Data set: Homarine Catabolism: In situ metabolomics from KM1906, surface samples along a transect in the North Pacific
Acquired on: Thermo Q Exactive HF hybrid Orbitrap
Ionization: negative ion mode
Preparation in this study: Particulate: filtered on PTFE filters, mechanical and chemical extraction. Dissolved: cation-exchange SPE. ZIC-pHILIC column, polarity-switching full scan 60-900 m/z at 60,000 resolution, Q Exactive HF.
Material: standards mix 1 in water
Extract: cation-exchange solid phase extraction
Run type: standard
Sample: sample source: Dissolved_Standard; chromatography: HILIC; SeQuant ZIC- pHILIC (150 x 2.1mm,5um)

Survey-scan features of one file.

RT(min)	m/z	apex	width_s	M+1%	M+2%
3.83	112.985	8.0e4	10	-	-
3.85	146.965	2.2e5	4	-	-
3.85	249.970	8.8e4	17	-	-
3.85	82.040	6.7e4	12	-	-
3.86	232.925	1.6e5	56	-	-
3.88	132.056	1.3e5	5	-	-
3.89	61.017	2.3e5	11	-	-
3.89	258.922	7.2e4	22	-	-
3.89	124.067	4.7e4	10	-	-
3.91	61.002	1.3e5	6	-	-
3.91	188.056	9.3e4	40	-	-
3.91	313.931	7.7e4	12	-	-
3.93	117.018	5.8e4	9	-	-
3.94	129.055	5.9e4	11	-	-
3.97	87.008	5.9e4	10	-	-
3.97	114.933	4.5e4	12	-	-
4.00	215.083	7.9e4	21	-	-
4.00	92.024	5.1e4	10	-	-
4.02	124.000	5.8e4	11	-	-
4.03	61.036	6.9e4	7	-	-
4.03	292.192	4.2e4	10	-	-
4.05	212.019	1.4e5	12	-	-
4.08	109.941	5.8e4	16	-	-
4.11	145.051	7.9e4	7	-	-
4.11	114.935	4.9e4	7	-	-
4.12	111.019	6.5e4	37	-	-
4.14	212.016	1.2e5	7	-	-
4.14	169.098	8.0e4	59	-	-
4.14	93.017	5.6e4	37	-	-
4.14	459.328	4.6e4	5	-	-
4.15	115.075	2.9e5	210	-	-
4.15	82.040	9.2e4	8	-	-
4.15	68.013	7.6e4	7	-	-
4.17	157.012	6.9e4	12	-	-
4.17	110.957	6.1e4	13	-	-
4.17	337.907	5.0e4	9	-	-
4.17	124.089	4.5e4	11	-	-
4.18	61.027	6.3e4	14	-	-
4.20	206.163	7.1e4	30	-	-
4.21	293.144	6.4e4	7	-	-
4.21	238.128	6.1e4	31	-	-
4.23	61.036	7.9e4	32	-	-
4.23	211.787	6.9e4	6	-	-
4.23	105.045	6.3e4	10	-	-
4.24	171.066	5.1e4	8	-	-
4.26	95.975	6.3e4	29	-	-
4.29	211.067	5.3e4	8	-	-
4.29	91.980	5.0e4	20	-	-
4.32	122.967	6.5e4	17	-	-
4.33	607.271	5.0e4	16	-	-
4.35	227.069	1.1e5	30	-	-
4.35	114.935	4.8e4	14	-	-
4.38	61.001	2.4e5	13	-	-
4.38	112.985	5.9e4	16	-	-
4.41	292.192	6.7e4	12	-	-
4.42	215.082	5.3e4	15	-	-
4.42	151.039	5.0e4	5	-	-
4.44	78.966	7.5e4	29	-	-
4.44	123.998	4.7e4	6	-	-
4.47	239.140	1.2e5	183	-	-
4.50	376.123	1.6e5	52	-	-
4.50	168.050	5.8e4	10	-	-
4.52	293.144	9.1e4	28	-	-
4.53	105.045	1.4e5	11	-	-
4.53	123.055	1.3e5	9	-	-
4.53	212.018	1.3e5	18	-	-
4.53	120.056	1.1e5	14	-	-
4.53	167.057	5.5e4	13	-	-
4.54	92.024	1.8e5	6	-	-
4.54	201.088	9.5e4	56	-	-
4.57	82.040	2.8e5	5	-	-
4.57	132.056	2.6e5	16	-	-
4.57	68.013	1.6e5	8	-	-
4.57	111.055	1.3e5	6	-	-
4.57	212.241	1.1e5	10	-	-
4.57	215.083	6.5e4	4	-	-
4.57	95.024	6.2e4	5	-	-
4.57	100.039	5.8e4	8	-	-
4.59	231.143	6.4e4	17	-	-
4.60	144.975	9.9e4	16	-	-
4.62	186.150	2.8e5	48	-	-
4.62	212.132	1.3e5	10	-	-
4.62	157.011	6.9e4	16	-	-
4.62	82.960	4.8e4	10	-	-
4.63	204.088	1.5e5	41	-	-
4.63	248.150	1.1e5	46	-	-
4.63	146.024	5.3e4	13	-	-
4.63	292.192	5.0e4	6	-	-
4.66	227.064	9.7e4	34	-	-
4.68	212.017	1.4e5	8	-	-
4.69	160.097	1.4e5	43	-	-
4.69	215.083	4.0e4	4	-	-
4.72	123.055	6.7e4	16	-	-
4.72	129.055	6.0e4	31	-	-
4.75	135.043	2.0e5	22	-	-
4.75	109.941	6.4e4	5	-	-
4.75	71.013	5.1e4	7	-	-
4.77	93.017	5.4e4	14	-	-
4.82	146.024	5.2e4	6	-	-
4.83	197.042	2.8e5	31	-	-
4.85	316.152	1.1e5	33	-	-
4.85	212.134	1.1e5	7	-	-
4.86	120.056	5.9e4	8	-	-
4.88	61.001	2.3e5	10	-	-
4.88	168.050	6.4e4	12	-	-
4.89	62.012	5.8e4	8	-	-
4.91	227.202	8.1e4	49	-	-
4.92	206.163	8.1e4	15	-	-
4.97	215.082	9.7e4	13	-	-
4.97	138.019	8.0e4	125	-	-
4.97	283.630	7.2e4	7	-	-
4.98	211.912	2.9e5	9	-	-
4.98	61.036	8.9e4	28	-	-
4.98	61.037	6.9e4	12	-	-
4.98	174.954	6.4e4	14	-	-
5.00	188.905	1.3e5	15	-	-
5.00	171.139	9.7e4	40	-	-
5.00	61.027	6.3e4	6	-	-
5.00	123.990	4.7e4	14	-	-
5.02	281.249	1.0e5	76	-	-
5.02	63.961	6.1e4	44	-	-
5.03	112.985	1.5e5	6	-	-
5.03	87.008	6.3e4	6	-	-
5.05	212.017	1.6e5	62	-	-
5.06	98.024	9.4e4	18	-	-
5.09	95.024	5.9e4	10	-	-
5.09	109.941	5.4e4	9	-	-
5.11	81.045	6.0e4	17	-	-
5.12	82.040	1.8e5	7	-	-
5.12	68.013	1.6e5	14	-	-
5.12	86.024	1.3e5	16	-	-
5.12	65.013	1.1e5	11	-	-
5.12	97.040	5.3e4	10	-	-
5.12	249.970	4.9e4	17	-	-
5.14	110.035	6.9e4	10	-	-
5.15	74.024	2.4e5	41	-	-
5.15	82.029	1.4e5	17	-	-
5.15	65.997	1.3e5	13	-	-
5.15	123.055	1.3e5	19	-	-
5.15	107.024	9.3e4	9	-	-
5.15	163.062	7.9e4	10	-	-
5.15	206.163	6.6e4	15	-	-
5.15	99.019	5.8e4	10	-	-
5.17	91.029	2.9e5	10	-	-
5.17	105.045	1.1e5	11	-	-
5.17	136.051	9.9e4	13	-	-
5.18	212.236	2.1e5	7	-	-
5.18	120.056	1.8e5	10	-	-
5.18	227.057	1.7e5	13	-	-
5.18	150.066	1.4e5	12	-	-
5.18	145.051	1.3e5	13	-	-
5.18	138.066	9.3e4	7	-	-
5.18	114.019	6.2e4	10	-	-
5.21	131.053	2.0e5	43	-	-
5.21	151.039	4.6e4	8	-	-
5.23	122.071	6.2e4	40	-	-
5.23	117.018	5.9e4	8	-	-
5.23	234.932	5.6e4	7	-	-
5.24	204.088	6.6e4	7	-	-
5.24	157.011	5.9e4	10	-	-
5.28	169.098	6.0e4	6	-	-
5.28	336.899	5.3e4	6	-	-
5.29	148.025	3.6e4	7	-	-
5.31	114.934	4.4e4	12	-	-
5.32	100.039	5.9e4	17	-	-
5.32	124.053	4.4e4	6	-	-
5.35	228.932	6.8e4	22	-	-
5.40	169.098	7.3e4	9	-	-
5.43	146.097	8.0e4	32	-	-
5.43	313.931	7.1e4	22	-	-
5.46	61.036	8.8e4	20	-	-
5.48	212.240	1.7e5	10	-	-
5.49	114.019	5.2e4	7	-	-
5.51	95.975	7.3e4	36	-	-
5.52	123.055	1.2e5	8	-	-
5.52	258.922	1.0e5	19	-	-
5.52	124.073	4.5e4	13	-	-
5.54	82.040	2.5e5	4	-	-
5.54	145.051	2.2e5	8	-	-
5.54	92.024	1.9e5	9	-	-
5.54	68.013	1.4e5	7	-	-
5.54	111.055	1.2e5	5	-	-
5.54	138.066	9.8e4	5	-	-
5.54	81.045	8.7e4	9	-	-
5.54	107.024	8.7e4	7	-	-
5.54	111.019	7.5e4	40	-	-
5.54	163.062	7.1e4	6	-	-
5.54	215.082	6.4e4	5	-	-
5.54	87.008	4.1e4	11	-	-
5.55	148.051	9.1e4	6	-	-
5.55	115.003	5.1e4	7	-	-
5.57	132.056	2.8e5	12	-	-
5.57	212.131	1.6e5	20	-	-
5.57	105.045	1.4e5	9	-	-
5.57	121.051	1.2e5	15	-	-
5.57	130.040	1.1e5	6	-	-
5.57	118.040	1.1e5	12	-	-
5.57	159.067	7.3e4	5	-	-
5.58	77.968	6.4e4	21	-	-
5.60	112.998	6.7e4	16	-	-
